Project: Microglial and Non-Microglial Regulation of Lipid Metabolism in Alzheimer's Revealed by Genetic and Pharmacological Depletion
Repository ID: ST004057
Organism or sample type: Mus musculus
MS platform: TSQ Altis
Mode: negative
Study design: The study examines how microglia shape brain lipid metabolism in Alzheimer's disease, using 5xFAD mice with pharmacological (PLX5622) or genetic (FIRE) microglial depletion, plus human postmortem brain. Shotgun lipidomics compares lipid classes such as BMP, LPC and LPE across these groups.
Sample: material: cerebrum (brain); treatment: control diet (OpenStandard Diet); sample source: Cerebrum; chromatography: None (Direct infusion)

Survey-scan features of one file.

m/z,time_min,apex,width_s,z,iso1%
827.3,0.03,2.9e4,3,-,-
682.6,0.04,2.4e4,3,-,-
669.3,0.04,2.4e4,4,-,-
668.3,0.04,1.8e4,4,-,-
939.2,0.04,1.6e4,6,-,-
931.5,0.05,2.7e4,5,-,-
672.2,0.05,1.7e4,5,-,-
910.2,0.07,2.3e4,7,-,-
779.2,0.07,2.3e4,6,-,-
841.8,0.07,2.1e4,4,-,-
896.0,0.08,2.9e4,5,-,-
620.0,0.08,2.8e4,7,-,-
981.4,0.08,2.7e4,10,-,-
605.6,0.08,2.0e4,5,-,-
662.0,0.08,1.7e4,5,-,-
607.4,0.09,3.9e4,20,-,-
805.6,0.09,2.9e4,11,-,-
711.0,0.09,2.9e4,7,-,-
780.2,0.09,2.6e4,6,-,-
748.2,0.09,2.6e4,9,-,-
612.3,0.09,2.2e4,6,-,-
650.7,0.09,1.9e4,6,-,-
856.4,0.11,4.2e4,10,-,-
924.9,0.11,3.7e4,10,-,-
715.7,0.11,3.4e4,16,-,-
702.0,0.11,3.2e4,3,-,-
823.9,0.11,2.7e4,10,-,-
950.1,0.11,2.0e4,10,-,-
818.4,0.12,3.6e4,10,-,-
957.9,0.12,2.7e4,6,-,-
695.7,0.12,2.5e4,5,-,-
999.4,0.12,2.3e4,5,-,-
946.9,0.12,2.2e4,4,-,-
829.4,0.12,1.9e4,6,-,-
624.3,0.12,1.5e4,6,-,-
802.0,0.13,3.3e4,10,-,-
635.5,0.13,2.5e4,10,-,-
911.9,0.13,1.6e4,4,-,-
843.3,0.15,3.1e4,12,-,-
949.6,0.15,2.5e4,7,-,-
920.1,0.16,3.1e4,6,-,-
933.2,0.16,3.0e4,7,-,-
761.1,0.16,2.8e4,10,-,-
994.6,0.16,2.7e4,4,-,-
898.6,0.16,2.5e4,6,-,-
932.4,0.16,2.4e4,7,-,-
990.0,0.16,1.6e4,10,-,-
811.5,0.17,4.5e4,6,-,-
861.0,0.17,3.8e4,5,-,-
699.4,0.17,3.5e4,9,-,-
895.9,0.17,3.5e4,4,-,-
798.8,0.17,3.3e4,5,-,-
915.6,0.17,3.1e4,14,-,-
758.1,0.17,3.1e4,3,-,-
616.6,0.17,3.1e4,4,-,-
618.6,0.17,2.9e4,11,-,-
960.3,0.17,2.6e4,5,-,-
647.9,0.17,2.5e4,8,-,-
751.1,0.17,2.4e4,5,-,-
828.9,0.17,2.4e4,4,-,-
914.2,0.17,1.7e4,3,-,-
871.4,0.17,1.3e4,7,-,-
602.1,0.19,5.5e4,5,-,-
784.3,0.19,3.8e4,10,-,-
707.0,0.19,3.1e4,10,-,-
735.2,0.19,2.9e4,7,-,-
620.4,0.19,2.9e4,4,-,-
613.8,0.19,2.8e4,5,-,-
703.4,0.19,2.8e4,13,-,-
664.6,0.19,2.2e4,8,-,-
777.4,0.19,2.0e4,5,-,-
662.0,0.19,1.6e4,6,-,-
658.9,0.20,3.9e4,8,-,-
655.3,0.20,3.8e4,7,-,-
734.2,0.20,3.2e4,6,-,-
953.0,0.20,2.7e4,6,-,-
875.6,0.20,2.6e4,7,-,-
974.5,0.20,2.5e4,14,-,-
954.5,0.20,2.4e4,29,-,-
646.6,0.21,5.1e4,10,-,-
691.3,0.21,4.1e4,5,-,-
731.8,0.21,3.1e4,7,-,-
615.1,0.21,2.8e4,7,-,-
944.0,0.21,2.7e4,18,-,-
612.0,0.21,2.6e4,5,-,-
921.1,0.23,4.1e4,9,-,-
740.2,0.23,3.7e4,9,-,-
785.6,0.23,3.6e4,15,-,-
956.5,0.23,2.8e4,9,-,-
606.4,0.24,4.7e4,6,-,-
683.1,0.24,4.3e4,12,-,-
981.6,0.24,3.6e4,6,-,-
971.3,0.24,3.3e4,8,1,84
986.8,0.24,3.2e4,5,1,85
874.3,0.24,3.2e4,13,-,-
925.5,0.24,3.0e4,8,-,-
719.5,0.24,3.0e4,12,-,-
829.2,0.24,2.8e4,3,-,-
947.9,0.24,2.2e4,6,-,-
613.2,0.25,4.2e4,3,-,-
765.9,0.25,4.2e4,7,-,-
620.9,0.25,4.0e4,5,-,-
724.8,0.25,3.9e4,6,-,-
859.5,0.25,3.7e4,2,-,-
975.4,0.25,3.1e4,9,-,-
651.7,0.25,3.1e4,11,-,-
980.1,0.25,2.9e4,9,-,-
941.9,0.25,2.8e4,9,-,-
801.0,0.25,2.7e4,9,-,-
846.1,0.27,4.1e4,8,-,-
870.4,0.27,3.6e4,10,-,-
803.7,0.27,3.5e4,11,-,-
981.0,0.27,3.2e4,4,-,-
960.6,0.27,3.0e4,4,-,-
911.6,0.27,2.8e4,6,-,-
996.0,0.27,2.5e4,6,-,-
931.9,0.27,2.1e4,6,-,-
739.8,0.28,6.5e4,8,-,-
751.5,0.28,6.4e4,3,-,-
858.9,0.28,5.1e4,4,-,-
737.8,0.28,5.0e4,9,-,-
810.2,0.28,4.8e4,7,-,-
650.4,0.28,4.3e4,6,-,-
741.7,0.28,4.1e4,11,-,-
879.1,0.28,3.6e4,6,-,-
755.8,0.28,2.9e4,9,-,-
929.0,0.28,2.8e4,5,-,-
734.6,0.29,5.2e4,10,1,66
670.6,0.29,4.8e4,5,-,-
702.4,0.29,4.5e4,10,-,-
786.0,0.29,4.4e4,13,-,-
645.4,0.29,3.8e4,10,-,-
660.2,0.29,3.6e4,4,-,-
898.3,0.29,3.2e4,13,-,-
891.1,0.29,3.1e4,5,-,-
976.6,0.29,2.9e4,10,-,-
952.8,0.29,2.7e4,10,-,-
840.9,0.31,5.7e4,10,1,84
765.3,0.31,4.6e4,12,-,-
817.0,0.31,4.5e4,10,-,-
842.6,0.31,4.3e4,12,-,-
604.7,0.31,4.1e4,10,-,-
639.4,0.31,3.7e4,6,-,-
995.5,0.31,3.5e4,10,-,-
717.4,0.31,3.5e4,5,-,-
911.0,0.31,2.9e4,10,-,-
688.1,0.31,2.9e4,5,-,-
624.6,0.31,2.7e4,6,-,-
869.4,0.31,2.7e4,6,-,-
867.6,0.31,2.2e4,15,-,-
905.2,0.31,2.1e4,14,-,-
908.1,0.31,2.0e4,10,-,-
693.6,0.32,6.0e4,19,-,-
965.4,0.32,5.6e4,3,-,-
666.4,0.32,5.2e4,6,-,-
819.1,0.32,5.0e4,9,-,-
876.2,0.32,4.4e4,7,-,-
635.8,0.32,4.3e4,3,-,-
715.3,0.32,4.2e4,6,-,-
922.1,0.32,3.7e4,12,-,-
828.1,0.32,3.2e4,5,-,-
799.3,0.32,3.2e4,6,-,-
801.7,0.32,3.0e4,6,-,-
873.8,0.32,2.8e4,10,-,-
970.1,0.32,2.6e4,11,-,-
973.8,0.32,1.9e4,6,-,-
669.8,0.33,7.8e4,16,1,67
726.0,0.33,6.1e4,7,-,-
730.4,0.33,5.2e4,7,-,-
844.2,0.33,5.2e4,10,-,-
660.9,0.33,5.2e4,13,-,-
626.0,0.33,4.6e4,5,-,-
771.0,0.33,4.5e4,14,-,-
682.2,0.33,4.4e4,12,-,-
916.7,0.33,3.9e4,11,-,-
692.7,0.33,3.4e4,4,-,-
958.5,0.33,3.0e4,8,-,-
913.9,0.33,1.9e4,7,-,-
729.0,0.35,6.4e4,12,-,-
719.2,0.35,5.9e4,22,-,-
759.5,0.35,5.6e4,11,-,-
805.2,0.35,4.9e4,6,-,-
676.3,0.35,4.7e4,13,-,-
856.7,0.35,4.5e4,12,-,-
761.2,0.35,4.4e4,6,-,-
666.8,0.35,4.4e4,10,-,-
754.2,0.35,4.3e4,10,-,-
940.3,0.35,4.3e4,3,1,78
967.4,0.35,3.9e4,14,-,-
673.9,0.35,3.8e4,20,-,-
988.5,0.35,3.6e4,4,-,-
991.9,0.35,3.4e4,8,-,-
896.8,0.35,3.1e4,6,-,-
871.7,0.35,3.1e4,16,-,-
896.1,0.35,2.7e4,7,-,-
994.5,0.35,2.4e4,10,-,-
667.3,0.36,5.9e4,32,-,-
732.8,0.36,5.4e4,6,-,-
608.6,0.36,5.4e4,6,-,-
812.9,0.36,5.4e4,17,-,-
